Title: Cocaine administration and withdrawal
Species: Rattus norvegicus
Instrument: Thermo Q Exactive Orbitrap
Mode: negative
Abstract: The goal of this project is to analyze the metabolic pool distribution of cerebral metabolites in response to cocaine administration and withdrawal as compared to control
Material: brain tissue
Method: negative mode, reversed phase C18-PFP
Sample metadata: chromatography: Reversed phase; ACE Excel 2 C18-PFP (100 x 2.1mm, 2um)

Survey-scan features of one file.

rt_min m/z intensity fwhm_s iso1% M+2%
5.67 407.3 2.8e4 2 31 -
5.67 824.4 2.0e4 3 - -
5.67 528.2 1.7e4 2 - -
5.67 929.3 1.4e4 5 - -
5.67 959.6 1.4e4 5 - -
5.67 926.4 1.2e4 4 - -
5.67 819.1 1.2e4 4 - -
5.67 975.9 1.0e4 4 - -
5.67 892.0 8.3e3 3 - -
5.67 577.0 6.9e3 3 - -
5.67 379.3 6.2e3 6 - -
5.67 111.0 5.8e3 5 - -
5.67 637.8 2.2e4 3 - -
5.67 535.5 2.0e4 4 - -
5.67 650.8 1.9e4 7 - -
5.67 945.3 1.5e4 3 - -
5.67 828.6 1.0e4 6 - -
5.67 707.0 8.9e3 3 - -
5.67 499.1 8.8e3 2 - -
5.67 870.4 7.6e3 2 - -
5.67 708.8 6.9e3 7 - -
5.67 767.1 6.1e3 4 - -
5.68 558.0 1.3e4 6 - -
5.68 856.3 1.2e4 2 - -
5.68 954.3 1.2e4 4 - -
5.68 838.7 1.1e4 5 - -
5.68 745.6 1.0e4 4 - -
5.68 673.7 8.9e3 6 - -
5.68 991.0 8.6e3 7 - -
5.68 641.9 6.3e3 6 - -
5.68 936.6 6.0e3 3 - -
5.69 930.3 2.3e4 4 - -
5.69 864.4 1.7e4 4 - -
5.69 327.3 1.4e4 4 - -
5.69 685.4 1.3e4 3 - -
5.69 806.8 1.2e4 5 - -
5.69 686.7 1.2e4 3 - -
5.69 953.3 1.1e4 5 - -
5.69 882.5 1.1e4 4 - -
5.69 886.5 1.1e4 3 - -
